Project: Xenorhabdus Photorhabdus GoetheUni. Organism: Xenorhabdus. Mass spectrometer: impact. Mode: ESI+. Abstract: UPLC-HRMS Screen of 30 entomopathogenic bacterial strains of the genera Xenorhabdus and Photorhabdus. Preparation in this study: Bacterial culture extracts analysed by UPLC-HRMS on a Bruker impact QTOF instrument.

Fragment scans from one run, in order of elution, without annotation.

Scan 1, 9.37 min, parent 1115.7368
<moz>1115.738 862.503 861.493 860.491 689.396 688.892 688.389 687.894 687.394 686.893 679.410 677.887 664.873 662.354 645.383 644.382 643.381 626.377 625.368 448.222 413.276 395.265 301.154 297.196 253.265 197.127</moz>
<relInt>0.04 0.04 0.14 0.33 0.05 0.04 0.11 0.44 0.87 1.00 0.04 0.04 0.04 0.03 0.05 0.12 0.23 0.05 0.13 0.08 0.05 0.06 0.07 0.04 0.04 0.06</relInt>

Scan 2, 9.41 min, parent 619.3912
<moz>619.391 617.411 616.408 513.326 512.823 503.325 497.331 390.237 385.254 384.248 356.255 340.260 285.181 268.174 267.170 214.143 191.127 177.112 160.110 153.100 147.100 133.085 131.087 129.090 124.079 109.073 103.073 102.066</moz>
<relInt>0.21 0.18 0.32 0.24 0.27 0.22 0.37 0.21 0.23 0.87 0.35 0.18 0.47 0.22 0.87 0.24 0.27 0.43 0.18 0.25 0.27 1.00 0.34 0.22 0.32 0.24 0.29 0.18</relInt>

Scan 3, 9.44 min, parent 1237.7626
<moz>1237.764 1025.622 855.539 854.573 854.534 755.462 741.450 629.359 628.372 611.355 610.358 546.344 545.331 505.313 498.336 497.328 488.233 423.262 397.285 396.286 386.259 384.249 356.256 351.233 324.195 310.213 283.201 267.169</moz>
<relInt>1.00 0.30 0.29 0.31 0.49 0.24 0.46 0.32 0.49 0.39 0.21 0.26 0.46 0.19 0.34 0.45 0.21 0.19 0.22 0.25 0.22 0.84 0.33 0.20 0.18 0.21 0.21 0.42</relInt>

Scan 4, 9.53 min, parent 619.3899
<moz>619.392 610.387 513.824 512.823 498.337 497.333 385.252 384.249 356.253 331.197 286.186 285.181 268.173 267.170 235.154 232.128 214.144 196.133 186.149 177.112 171.111 153.101 147.100 143.115 133.085 131.087 124.079 109.075</moz>
<relInt>0.26 0.11 0.08 0.40 0.11 0.50 0.18 1.00 0.29 0.13 0.08 0.53 0.12 0.92 0.07 0.13 0.28 0.24 0.12 0.11 0.11 0.07 0.08 0.13 0.25 0.09 0.08 0.08</relInt>

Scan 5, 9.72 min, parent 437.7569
<moz>431.951 401.255 399.233 368.290 324.694 316.179 315.170 302.158 301.156 300.263 299.255 296.194 232.137 217.155 205.142 204.138 199.143 198.135 197.129 190.122 171.112 169.134 157.083 154.086 140.066 138.093 121.081 120.079</moz>
<relInt>0.10 0.12 0.11 0.11 0.14 0.14 0.46 0.16 0.28 0.12 0.21 0.16 0.20 0.34 0.15 0.89 0.11 0.14 0.29 0.37 0.14 0.23 0.45 0.15 0.14 0.16 0.20 1.00</relInt>

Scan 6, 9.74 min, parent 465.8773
<moz>465.881 393.684 393.180 392.680 392.179 379.342 362.317 343.146 341.260 340.259 316.672 256.263 251.174 238.255 228.174 227.175 199.178 187.144 185.079 168.135 151.085 143.089 142.084 139.085 129.100 120.081 114.089 95.085</moz>
<relInt>0.30 0.18 0.25 0.14 0.29 0.55 0.13 0.22 0.31 1.00 0.16 0.17 0.21 0.14 0.17 0.69 0.20 0.22 0.14 0.17 0.14 0.18 0.85 0.13 0.14 0.16 0.98 0.27</relInt>

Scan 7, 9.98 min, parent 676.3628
<moz>632.362 631.362 630.360 610.377 609.380 608.380 568.855 497.337 399.177 398.269 388.249 384.250 356.252 285.181 281.186 268.176 267.171 214.145 213.163 196.134 187.106 186.150 157.133 146.092 143.115 143.079 133.087 101.059</moz>
<relInt>0.07 0.38 1.00 0.04 0.12 0.38 0.05 0.04 0.04 0.05 0.04 0.11 0.06 0.15 0.08 0.06 0.27 0.09 0.05 0.13 0.04 0.07 0.06 0.05 0.06 0.04 0.05 0.05</relInt>

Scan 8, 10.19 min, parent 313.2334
<moz>313.234 289.017 274.833 267.279 266.285 247.128 239.239 235.109 216.136 200.894 187.084 184.889 177.163 177.101 175.032 168.067 156.148 152.101 147.116 139.006 133.062 128.060 122.061 118.075 115.089 115.051 95.104 95.084</moz>
<relInt>1.00 0.04 0.02 0.02 0.06 0.02 0.04 0.03 0.02 0.02 0.03 0.03 0.03 0.03 0.04 0.02 0.02 0.03 0.03 0.03 0.04 0.02 0.02 0.03 0.03 0.03 0.04 0.09</relInt>

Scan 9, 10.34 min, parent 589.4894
<moz>457.157 456.166 455.158 307.243 306.240</moz>
<relInt>0.06 0.04 0.21 0.19 1.00</relInt>

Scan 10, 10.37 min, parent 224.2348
<moz>198.150 195.069 165.056 162.128 151.997 143.084 141.918 140.053 139.081 137.964 133.079 127.977 123.973 121.063 119.048 115.053 114.970 114.947 113.962 111.020 109.099 107.083 107.046 101.948 100.929 99.967 97.966 95.084</moz>
<relInt>0.22 0.20 1.00 0.24 0.25 0.22 0.19 0.27 0.23 0.19 0.21 0.21 0.23 0.61 0.21 0.19 0.17 0.27 0.22 0.20 0.18 0.53 0.45 0.33 0.17 0.18 0.23 0.52</relInt>

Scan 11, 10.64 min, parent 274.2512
<moz>274.254 271.116 254.285 243.893 229.231 225.112 212.231 171.991 149.023 145.100 144.079 141.998 133.088 131.086 130.103 128.059 127.962 122.878 121.039 119.077 117.067 115.051 113.966 107.086 105.069 104.048 101.070 95.084</moz>
<relInt>0.74 0.06 0.05 0.05 0.07 0.05 0.07 0.04 1.00 0.08 0.10 0.05 0.06 0.07 0.04 0.04 0.05 0.05 0.05 0.05 0.21 0.04 0.04 0.04 0.10 0.04 0.06 0.04</relInt>

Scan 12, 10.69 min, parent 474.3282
<moz>474.329 415.263 414.258 402.255 392.275 382.208 205.132 195.099 194.098 193.095 179.076 178.071 176.065 170.048 148.059 140.067 129.101 95.082</moz>
<relInt>1.00 0.02 0.14 0.02 0.04 0.02 0.03 0.02 0.03 0.50 0.02 0.26 0.05 0.02 0.06 0.03 0.03 0.02</relInt>

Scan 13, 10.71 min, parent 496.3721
<moz>432.231 415.263 414.259 395.320 389.261 379.307 346.268 340.262 326.305 320.264 242.246 239.137 229.152 224.237 183.125 176.065 170.115 159.134 158.962 151.084 140.067 139.101 139.085 130.049 129.070 126.052 120.063 109.099</moz>
<relInt>0.09 0.31 1.00 0.10 0.10 0.09 0.08 0.10 0.09 0.11 0.17 0.16 0.09 0.11 0.09 0.39 0.08 0.08 0.10 0.10 0.17 0.08 0.09 0.13 0.08 0.19 0.09 0.12</relInt>

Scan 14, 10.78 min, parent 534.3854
<moz>534.387 532.440 531.739 530.733 513.932 490.405 453.848 431.992 430.993 421.308 375.221 320.255 316.159 281.267 280.265 262.114 240.138 239.236 239.148 238.251 235.139 196.114 194.957 191.025 166.091 165.093 154.085 140.146</moz>
<relInt>0.53 0.19 0.25 0.22 0.19 0.19 0.20 0.32 0.30 0.19 0.20 0.31 0.19 0.27 1.00 0.21 0.79 0.19 0.19 0.22 0.48 0.20 0.49 0.23 0.30 0.19 0.25 0.20</relInt>

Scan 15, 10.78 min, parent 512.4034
<moz>510.325 509.370 503.746 485.291 470.305 462.410 460.436 444.017 443.391 436.094 401.118 321.263 320.256 257.282 256.264 238.248 225.126 218.079 213.146 213.070 210.111 174.054 163.082 156.098 154.084 129.105 111.107 109.101</moz>
<relInt>0.31 0.22 0.29 0.31 0.21 0.22 0.21 0.23 0.35 0.25 0.23 0.43 1.00 0.23 0.24 0.22 0.21 0.22 0.32 0.41 0.97 0.25 0.25 0.29 0.35 0.26 0.28 0.36</relInt>

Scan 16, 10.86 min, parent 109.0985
<moz>109.095 98.996 98.937</moz>
<relInt>0.67 1.00 0.60</relInt>

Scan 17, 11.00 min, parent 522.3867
<moz>522.387 518.394 505.375 504.373 495.395 480.367 479.367 478.360 460.355 389.314 380.331 379.328 320.863 306.834 279.126 271.898 251.137 247.130 233.124 212.087 207.111 195.063 177.091 155.079 141.110 129.069 112.087 107.965</moz>
<relInt>1.00 0.01 0.02 0.02 0.01 0.01 0.02 0.12 0.01 0.01 0.01 0.03 0.01 0.01 0.01 0.01 0.02 0.01 0.01 0.01 0.02 0.01 0.01 0.01 0.01 0.01 0.01 0.01</relInt>

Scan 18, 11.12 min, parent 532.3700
<moz>532.370 530.053 528.422 514.360 491.227 489.349 488.344 477.384 394.291 393.971 390.319 383.285 374.751 282.304 282.279 245.065 236.173 231.115 201.109 198.220 182.120 164.921 157.083 157.064 133.084 122.066 120.077 116.069</moz>
<relInt>1.00 0.02 0.03 0.06 0.03 0.05 0.05 0.02 0.03 0.03 0.03 0.02 0.02 0.02 0.04 0.02 0.03 0.03 0.02 0.05 0.03 0.03 0.05 0.04 0.03 0.04 0.02 0.05</relInt>

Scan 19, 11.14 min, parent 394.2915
<moz>394.292 380.707 368.958 357.283 309.292 301.147 289.192 284.294 282.209 281.208 222.156 210.223 199.150 188.061 174.898 170.116 162.162 154.083 151.085 149.021 137.056 130.053 129.102 114.090 113.104 107.084 105.068 102.054</moz>
<relInt>1.00 0.01 0.01 0.01 0.01 0.01 0.01 0.02 0.01 0.18 0.01 0.01 0.01 0.01 0.01 0.01 0.01 0.01 0.01 0.02 0.01 0.01 0.01 0.01 0.01 0.01 0.01 0.01</relInt>

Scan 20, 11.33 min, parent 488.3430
<moz>488.344 485.423 459.356 453.290 369.251 369.106 352.168 322.189 297.993 295.750 285.232 210.110 208.040 194.113 194.094 193.095 185.078 178.072 175.000 171.112 157.083 154.084 145.984 139.085 121.033 116.074 114.091 111.090</moz>
<relInt>1.00 0.03 0.03 0.02 0.03 0.03 0.02 0.02 0.03 0.02 0.02 0.03 0.02 0.03 0.07 0.45 0.10 0.39 0.03 0.04 0.09 0.03 0.02 0.04 0.03 0.02 0.03 0.02</relInt>

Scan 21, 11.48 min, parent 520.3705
<moz>520.371 518.731 518.382 517.367 508.342 503.362 502.361 476.342 468.801 458.330 377.314 367.236 337.848 283.854 260.282 259.279 258.279 251.137 240.134 238.911 220.085 210.016 208.094 192.999 186.109 144.006 132.985 129.099</moz>
<relInt>1.00 0.03 0.03 0.19 0.02 0.06 0.05 0.05 0.03 0.04 0.07 0.03 0.03 0.02 0.05 0.04 0.03 0.06 0.03 0.04 0.02 0.03 0.04 0.02 0.02 0.02 0.03 0.07</relInt>

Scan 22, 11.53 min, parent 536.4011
<moz>536.403 534.413 533.062 532.376 518.396 492.379 492.336 379.320 369.343 359.867 309.165 298.140 283.131 256.262 251.138 236.905 226.951 225.094 195.942 191.115 189.052 184.059 179.129 177.133 129.100 122.060 121.081 106.949</moz>
<relInt>1.00 0.02 0.02 0.03 0.04 0.08 0.03 0.02 0.03 0.02 0.02 0.02 0.02 0.03 0.03 0.02 0.02 0.02 0.03 0.03 0.02 0.03 0.02 0.02 0.05 0.04 0.02 0.02</relInt>

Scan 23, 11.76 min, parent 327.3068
<moz>327.308 310.300 309.297 308.295 308.179 284.296 268.286 267.289 266.283 251.881 250.258 226.215 212.201 184.206 157.082 125.131 111.116 109.100 107.965 97.099 95.084</moz>
<relInt>0.13 0.03 0.21 0.92 0.03 0.10 0.04 0.14 1.00 0.03 0.03 0.03 0.04 0.03 0.04 0.04 0.03 0.19 0.07 0.07 0.09</relInt>

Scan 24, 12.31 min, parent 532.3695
<moz>532.371 500.342 436.287 435.287 417.293 416.286 392.297 391.291 385.245 292.173 291.167 276.145 260.145 259.141 223.261 195.082 194.078 179.055 176.069 175.084 162.054 161.043 154.086 138.088 133.085 129.985 128.952 107.965</moz>
<relInt>1.00 0.02 0.02 0.03 0.04 0.14 0.02 0.06 0.02 0.04 0.26 0.07 0.03 0.26 0.01 0.01 0.14 0.01 0.12 0.03 0.02 0.02 0.02 0.01 0.01 0.02 0.01 0.01</relInt>

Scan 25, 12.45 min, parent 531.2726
<moz>263.128 141.112 135.079 133.063 120.088 119.084</moz>
<relInt>0.09 0.06 0.04 0.12 0.11 1.00</relInt>

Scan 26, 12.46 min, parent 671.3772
<moz>532.274 531.274 263.127 142.115 141.112 133.064 119.084 112.085 98.069</moz>
<relInt>0.05 0.13 0.04 0.09 1.00 0.04 0.21 0.28 0.05</relInt>

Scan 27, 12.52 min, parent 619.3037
<moz>619.305 602.300 601.297 598.329 485.233 462.240 437.193 133.064 129.054 120.088 119.084</moz>
<relInt>1.00 0.01 0.02 0.01 0.01 0.01 0.01 0.01 0.01 0.05 0.15</relInt>

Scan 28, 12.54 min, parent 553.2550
<moz>553.256 551.415 550.411 549.406 548.401 532.406 531.395 505.378 407.352 337.328 336.327 291.167 259.139 252.267 226.950 194.080 158.963 154.085 133.084 119.082</moz>
<relInt>0.21 0.07 0.34 1.00 0.06 0.05 0.07 0.06 0.03 0.03 0.10 0.06 0.06 0.06 0.08 0.04 0.10 0.24 0.04 0.07</relInt>

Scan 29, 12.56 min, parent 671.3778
<moz>669.329 509.408 507.913 507.416 489.249 459.278 445.300 427.294 372.265 371.263 343.762 343.270 342.772 342.269 341.957 338.295 337.291 267.122 240.239 239.238 224.153 223.155 207.071 159.051 146.090 133.082 109.099 96.087</moz>
<relInt>0.04 0.04 0.04 0.05 0.03 0.07 0.04 0.05 0.06 0.22 0.05 0.34 0.39 1.00 0.04 0.07 0.18 0.05 0.03 0.08 0.05 0.19 0.07 0.05 0.04 0.06 0.07 0.05</relInt>

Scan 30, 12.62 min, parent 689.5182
<moz>525.885 525.385 524.883 524.383 479.252 360.744 360.242 359.745 359.245 358.245 356.275 355.271 354.269 353.266 331.283 313.273 240.130 239.236 226.952</moz>
<relInt>0.04 0.07 0.10 0.14 0.05 0.07 0.21 0.19 0.40 0.06 0.09 0.61 1.00 0.70 0.06 0.15 0.05 0.08 0.10</relInt>

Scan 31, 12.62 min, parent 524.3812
<moz>524.378 481.247 479.249 463.240 461.240 406.222 405.214 387.202 361.245 360.743 360.244 359.745 359.245 358.246 353.266 327.197 313.272 301.212 240.242 240.131 239.236 197.975 177.112 129.986 109.100 107.966 97.098 95.085</moz>
<relInt>0.09 0.08 0.18 0.06 0.09 0.06 0.15 0.08 0.11 0.15 0.43 0.38 1.00 0.06 0.08 0.09 0.45 0.07 0.06 0.14 0.38 0.06 0.07 0.07 0.07 0.08 0.08 0.09</relInt>

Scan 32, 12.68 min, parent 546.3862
<moz>546.387 514.368 449.298 431.306 430.304 416.285 405.311 399.258 305.182 292.169 291.167 276.142 274.159 273.156 260.145 259.141 195.082 194.078 194.046 177.070 176.085 176.068 175.084 157.084 154.085 150.088 129.987 107.964</moz>
<relInt>1.00 0.01 0.03 0.03 0.11 0.04 0.04 0.01 0.06 0.05 0.23 0.06 0.02 0.06 0.03 0.34 0.02 0.15 0.01 0.02 0.02 0.15 0.06 0.02 0.03 0.01 0.03 0.02</relInt>

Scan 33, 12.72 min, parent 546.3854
<moz>546.387 514.362 449.296 431.303 430.303 406.311 405.309 399.261 305.186 292.172 291.167 276.145 273.156 260.145 259.142 195.082 194.079 177.073 176.068 175.084 162.051 161.044 158.964 154.084 119.085</moz>
<relInt>1.00 0.01 0.03 0.02 0.12 0.02 0.05 0.02 0.02 0.03 0.25 0.03 0.02 0.02 0.17 0.01 0.15 0.01 0.10 0.05 0.01 0.02 0.01 0.01 0.01</relInt>

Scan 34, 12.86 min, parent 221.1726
<moz>218.110 217.102 208.171 191.087 190.077 189.067 183.959 177.131 171.982 164.092 155.973 148.950 141.113 137.962 131.086 126.965 121.064 119.050 117.980 115.004 114.946 109.966 108.075 107.085 98.960 97.938 96.936 95.082</moz>
<relInt>0.14 0.21 0.14 0.32 0.17 0.17 0.14 0.15 0.13 0.24 0.38 0.17 0.14 1.00 0.13 0.15 0.27 0.19 0.13 0.20 0.57 0.36 0.14 0.19 0.20 0.17 0.78 0.60</relInt>

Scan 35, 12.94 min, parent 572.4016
<moz>572.403 540.377 475.313 461.298 457.320 456.318 443.302 442.300 431.320 425.278 417.304 350.342 306.189 305.184 292.170 291.167 290.157 276.143 273.157 260.145 259.141 195.081 194.079 176.068 175.085 162.053 161.045 133.085</moz>
<relInt>1.00 0.02 0.02 0.01 0.02 0.08 0.02 0.05 0.03 0.03 0.02 0.01 0.02 0.13 0.03 0.17 0.01 0.04 0.10 0.02 0.18 0.02 0.16 0.10 0.07 0.01 0.02 0.02</relInt>

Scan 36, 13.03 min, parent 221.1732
<moz>191.088 177.957 174.004 159.169 156.983 155.972 153.957 145.964 141.933 139.960 139.939 138.963 137.964 135.926 132.957 129.936 126.966 121.101 121.063 119.071 117.961 114.945 108.960 107.084 103.054 97.966 96.935 95.088</moz>
<relInt>0.08 0.07 0.06 0.08 0.08 0.07 0.07 0.06 0.32 0.07 0.07 0.07 0.26 0.08 0.06 0.06 0.06 0.07 0.19 0.08 0.08 0.21 0.14 0.07 0.08 0.06 1.00 0.13</relInt>

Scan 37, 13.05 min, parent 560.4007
<moz>560.402 449.302 431.304 430.303 406.311 405.310 399.261 373.095 306.186 305.184 290.161 283.048 274.160 273.157 226.951 225.064 223.063 194.080 193.095 179.053 176.067 175.084 162.052 161.045 158.962 154.085 141.111 129.986</moz>
<relInt>1.00 0.03 0.03 0.09 0.01 0.05 0.03 0.01 0.06 0.31 0.03 0.01 0.05 0.22 0.02 0.02 0.01 0.14 0.02 0.02 0.06 0.03 0.02 0.01 0.02 0.03 0.03 0.02</relInt>

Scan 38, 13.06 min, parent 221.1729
<moz>206.093 191.084 189.067 177.960 170.944 169.942 165.970 159.945 156.973 155.971 142.932 141.934 137.963 133.972 133.956 128.924 125.951 121.998 121.066 120.056 116.971 113.939 112.931 109.969 105.068 97.941 96.935 95.045</moz>
<relInt>0.16 0.24 0.14 0.14 0.15 0.34 0.30 0.34 0.17 0.15 0.13 0.32 1.00 0.14 0.15 0.13 0.13 0.17 0.18 0.14 0.29 0.30 0.14 0.18 0.14 0.21 0.44 0.15</relInt>

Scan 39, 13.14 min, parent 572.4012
<moz>572.403 540.380 476.320 475.313 457.323 456.320 431.324 425.276 305.185 301.211 292.169 291.168 277.149 276.142 273.157 260.144 259.141 226.952 195.079 194.078 177.113 177.072 176.068 175.084 162.051 161.046 160.062 140.067</moz>
<relInt>1.00 0.01 0.01 0.03 0.03 0.10 0.05 0.02 0.01 0.01 0.05 0.28 0.01 0.03 0.02 0.03 0.17 0.01 0.01 0.12 0.01 0.02 0.09 0.06 0.01 0.01 0.01 0.01</relInt>

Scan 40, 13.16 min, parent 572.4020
<moz>572.402 570.382 540.377 475.318 457.319 456.318 432.325 431.324 425.280 305.183 301.210 292.169 291.167 276.144 273.156 260.146 259.141 207.117 194.078 176.068 175.083 161.041 150.090 141.113 140.066 134.054 133.085 112.086</moz>
<relInt>1.00 0.02 0.01 0.02 0.03 0.08 0.01 0.04 0.02 0.01 0.03 0.03 0.22 0.05 0.01 0.03 0.18 0.01 0.11 0.07 0.07 0.01 0.01 0.01 0.02 0.01 0.01 0.01</relInt>

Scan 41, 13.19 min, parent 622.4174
<moz>622.418 620.528 620.303 619.529 619.435 619.304 493.320 492.319 467.327 461.274 372.098 355.070 306.186 305.182 290.160 284.268 283.263 274.160 273.157 259.139 226.954 194.079 177.112 176.068 175.084 161.045 160.036 133.085</moz>
<relInt>1.00 0.01 0.02 0.05 0.03 0.04 0.03 0.07 0.04 0.03 0.01 0.01 0.05 0.25 0.04 0.04 0.36 0.02 0.21 0.02 0.02 0.13 0.02 0.06 0.03 0.01 0.02 0.03</relInt>

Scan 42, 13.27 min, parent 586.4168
<moz>586.418 458.324 457.316 456.320 432.330 431.323 425.272 371.226 306.274 306.187 305.184 290.161 284.269 283.261 274.159 273.156 243.941 242.925 226.951 195.081 194.078 184.887 176.068 175.084 158.963 154.084 133.083 106.949</moz>
<relInt>1.00 0.02 0.03 0.11 0.02 0.06 0.02 0.02 0.02 0.06 0.31 0.05 0.02 0.02 0.02 0.28 0.02 0.03 0.07 0.02 0.13 0.02 0.11 0.05 0.05 0.02 0.02 0.02</relInt>

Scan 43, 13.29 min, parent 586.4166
<moz>586.419 475.314 457.328 456.321 432.333 431.319 426.277 425.276 336.321 311.295 306.189 305.184 291.168 290.159 274.163 273.157 266.276 243.944 226.951 194.079 177.071 176.066 175.086 160.060 158.964 133.085 129.068 107.965</moz>
<relInt>1.00 0.02 0.02 0.11 0.01 0.02 0.02 0.04 0.01 0.02 0.06 0.24 0.01 0.04 0.03 0.18 0.01 0.03 0.08 0.12 0.02 0.03 0.03 0.03 0.04 0.02 0.01 0.01</relInt>

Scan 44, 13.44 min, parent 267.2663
<moz>192.000 190.000 176.980 169.975 166.986 159.968 158.982 157.975 147.955 146.964 145.961 139.038 135.965 134.959 129.979 128.959 127.964 126.966 120.079 118.963 117.955 116.971 116.947 115.960 109.099 99.966 97.099 95.084</moz>
<relInt>0.32 0.82 0.35 0.40 0.36 0.38 0.52 1.00 0.32 0.27 0.68 0.25 0.38 0.26 0.45 0.78 0.36 0.59 0.23 0.43 0.39 0.62 0.25 0.31 0.37 0.41 0.35 0.87</relInt>

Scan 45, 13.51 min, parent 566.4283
<moz>564.441 545.466 509.280 430.914 417.311 389.275 388.779 388.274 387.777 387.276 371.224 362.925 341.303 294.939 283.200 269.184 267.269 227.953 226.951 213.074 158.965 155.088 154.085 151.147 133.085 109.099 99.078 95.084</moz>
<relInt>0.23 0.10 0.08 0.22 0.09 0.13 0.12 0.28 0.47 0.56 0.09 0.30 0.08 0.09 0.13 0.61 0.15 0.11 1.00 0.11 0.12 0.14 0.98 0.07 0.06 0.14 0.07 0.10</relInt>

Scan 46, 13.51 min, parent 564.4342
<moz>561.393 545.471 507.286 433.240 415.231 397.234 388.778 387.275 371.227 362.926 359.213 341.307 283.201 269.187 241.031 226.952 165.065 158.965 157.121 155.089 154.085 141.109 139.087 138.055 129.987 122.059 115.072 95.084</moz>
<relInt>0.07 0.10 0.05 0.06 0.08 0.05 0.07 0.13 0.07 0.07 0.06 0.11 0.10 0.16 0.08 0.97 0.08 0.38 0.06 0.21 1.00 0.08 0.06 0.08 0.06 0.18 0.06 0.10</relInt>

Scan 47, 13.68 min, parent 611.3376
<moz>609.431 609.337 608.416 595.485 463.309 460.185 415.255 381.298 341.304 329.232 283.276 270.185 251.109 192.120 183.173 154.087 135.079 134.055 133.085 133.064 129.984 129.054 120.085 119.084 117.069 115.074 111.043 95.085</moz>
<relInt>0.04 0.18 0.09 0.04 0.07 0.04 0.05 0.04 0.04 0.11 0.04 0.04 0.04 0.04 0.18 0.14 0.11 0.04 0.06 0.07 0.04 0.06 0.10 1.00 0.04 0.04 0.10 0.07</relInt>

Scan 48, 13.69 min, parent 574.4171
<moz>574.418 571.494 458.335 433.342 372.230 321.253 305.187 292.168 291.169 276.144 273.157 260.149 259.141 205.111 195.082 194.079 183.081 177.072 176.068 175.084 154.084 141.112 139.090 138.085 133.083 129.985 122.056 119.085</moz>
<relInt>1.00 0.03 0.04 0.03 0.02 0.02 0.06 0.03 0.20 0.04 0.07 0.03 0.13 0.02 0.03 0.11 0.02 0.02 0.10 0.05 0.12 0.03 0.02 0.02 0.04 0.03 0.02 0.04</relInt>

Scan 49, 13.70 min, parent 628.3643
<moz>626.307 625.305 611.343 579.308 461.235 428.866 352.897 309.153 294.940 289.908 263.127 255.232 252.877 226.952 225.111 218.918 216.923 177.095 176.036 158.965 154.081 135.002 133.083 133.063 129.985 129.051 120.088 119.084</moz>
<relInt>0.06 0.12 0.15 0.09 0.04 0.04 0.04 0.06 0.04 0.04 0.07 0.04 0.04 0.12 0.04 0.05 0.07 0.05 0.04 0.06 0.05 0.04 0.06 0.17 0.09 0.05 0.09 1.00</relInt>

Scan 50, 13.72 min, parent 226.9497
<moz>165.971 159.946 155.975 142.954 142.939 141.932 139.972 137.964 129.973 129.936 127.976 126.966 125.069 124.940 121.063 117.054 116.946 116.925 115.947 114.946 114.092 112.968 111.955 105.041 100.957 97.938 96.935 96.086</moz>
<relInt>0.15 0.30 0.29 0.15 0.15 0.35 0.15 0.48 0.20 0.16 0.26 0.16 0.29 0.15 0.16 0.15 0.22 0.19 0.24 0.25 0.17 0.15 0.15 0.21 0.16 0.26 1.00 0.18</relInt>

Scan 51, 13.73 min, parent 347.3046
<moz>347.305 319.312 318.267 305.270 302.284 277.262 277.227 263.248 247.179 236.235 236.187 233.166 221.180 193.132 179.117 166.107 165.102 153.099 152.094 151.086 140.065 138.110 138.077 137.106 137.068 123.090 111.051 109.075</moz>
<relInt>1.00 0.12 0.02 0.01 0.02 0.02 0.02 0.04 0.01 0.01 0.02 0.03 0.01 0.02 0.02 0.02 0.06 0.02 0.03 0.04 0.02 0.01 0.04 0.22 0.03 0.03 0.01 0.02</relInt>
